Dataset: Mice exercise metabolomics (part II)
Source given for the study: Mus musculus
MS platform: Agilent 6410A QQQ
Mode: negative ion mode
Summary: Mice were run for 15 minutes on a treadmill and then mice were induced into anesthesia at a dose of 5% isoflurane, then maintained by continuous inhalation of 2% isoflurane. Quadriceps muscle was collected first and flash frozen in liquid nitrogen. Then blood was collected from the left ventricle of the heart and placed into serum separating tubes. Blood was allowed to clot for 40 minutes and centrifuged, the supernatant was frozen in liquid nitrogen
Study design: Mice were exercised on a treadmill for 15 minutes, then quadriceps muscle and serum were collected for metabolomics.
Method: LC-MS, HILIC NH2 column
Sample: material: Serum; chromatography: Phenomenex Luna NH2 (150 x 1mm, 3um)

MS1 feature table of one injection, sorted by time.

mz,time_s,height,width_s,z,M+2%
288.069,787,9.1e2,32,-,-
255.822,787,8.5e2,31,-,-
274.052,788,1.9e3,11,1,-
503.270,788,7.7e2,12,-,-
316.068,788,7.6e2,8,-,-
332.914,788,7.5e2,10,-,-
268.903,789,1.5e3,45,-,-
214.915,789,1.1e3,30,-,-
661.373,789,7.4e2,63,-,-
337.900,789,6.5e2,17,-,-
177.033,789,6.5e2,16,-,-
170.836,790,1.6e3,73,-,-
314.907,790,1.2e3,75,-,-
193.057,790,1.1e3,40,-,-
470.256,790,1.0e3,49,-,-
347.096,790,7.9e2,27,-,-
201.804,790,7.7e2,41,-,-
515.282,790,6.7e2,84,-,-
198.958,791,7.3e2,35,-,-
256.237,792,8.5e2,26,-,-
169.836,792,7.8e2,14,-,-
326.023,792,7.0e2,17,-,-
115.078,794,1.0e3,23,-,-
132.874,794,8.6e2,8,-,-
461.277,794,6.8e2,8,-,-
250.044,795,7.4e2,15,-,-
209.067,796,8.1e2,24,-,-
211.936,797,9.9e2,30,-,-
316.065,798,7.9e2,58,-,-
271.161,798,7.9e2,41,-,-
529.292,798,6.9e2,26,-,-
272.885,800,1.1e3,44,-,-
290.909,800,8.5e2,16,-,-
287.915,801,2.1e3,21,-,-
292.897,801,2.0e3,11,-,-
159.848,801,1.2e3,42,-,-
161.843,801,1.2e3,50,-,-
331.103,801,6.9e2,39,-,-
153.870,803,8.2e2,12,-,-
336.900,804,1.8e3,80,1,24
172.835,804,1.5e3,30,-,-
272.882,804,1.0e3,6,-,-
235.184,804,8.0e2,11,-,-
115.079,805,1.2e3,28,-,-
517.270,805,7.1e2,10,-,-
958.973,806,1.2e3,104,-,-
501.267,806,9.2e2,45,-,-
330.085,806,7.1e2,32,-,-
193.057,809,1.1e3,40,-,-
311.910,810,8.8e2,74,-,-
488.281,810,7.3e2,23,-,-
880.026,810,6.7e2,21,-,-
325.020,812,2.1e3,8,-,-
195.038,812,1.1e3,7,-,-
176.047,813,1.0e3,23,-,-
171.141,814,1.2e3,55,-,-
135.896,814,8.3e2,19,-,-
433.296,814,8.0e2,16,-,-
195.909,814,6.7e2,14,-,-
143.113,815,1.3e3,9,-,-
196.907,815,1.1e3,9,-,-
268.907,816,1.6e3,13,-,-
327.020,816,1.2e3,114,-,-
214.919,816,1.2e3,7,-,-
164.839,816,1.0e3,82,-,-
271.165,816,7.5e2,7,-,-
193.060,816,6.8e2,9,-,-
312.909,817,2.1e3,94,-,-
212.934,817,1.3e3,9,-,-
250.984,817,1.2e3,12,-,-
132.871,817,9.9e2,36,-,-
297.826,817,7.3e2,26,-,-
161.848,818,9.0e2,6,-,-
288.073,818,8.6e2,6,-,-
329.095,819,8.7e2,8,-,-
116.933,819,7.3e2,16,-,-
201.806,819,6.5e2,9,-,-
195.034,820,1.3e3,15,-,-
285.103,820,1.0e3,18,-,-
326.026,821,7.0e2,10,-,-
433.293,823,7.5e2,5,-,-
417.075,823,6.9e2,35,-,-
283.268,824,2.1e3,28,-,-
136.893,824,1.9e3,219,-,-
196.905,824,1.6e3,9,-,-
330.923,825,1.1e3,25,-,-
230.988,825,7.1e2,68,-,-
705.991,825,6.8e2,11,-,-
198.956,826,7.3e2,12,-,-
289.910,827,1.4e3,76,-,-
195.038,827,8.8e2,17,-,-
209.064,827,6.9e2,9,-,-
470.258,828,1.1e3,36,-,-
880.023,828,7.0e2,19,-,-
276.054,828,7.0e2,31,-,-
159.850,829,1.3e3,5,-,-
270.942,829,7.8e2,9,-,-
313.909,829,7.0e2,13,-,-
433.299,830,8.5e2,7,-,-
272.891,831,1.5e3,9,-,-
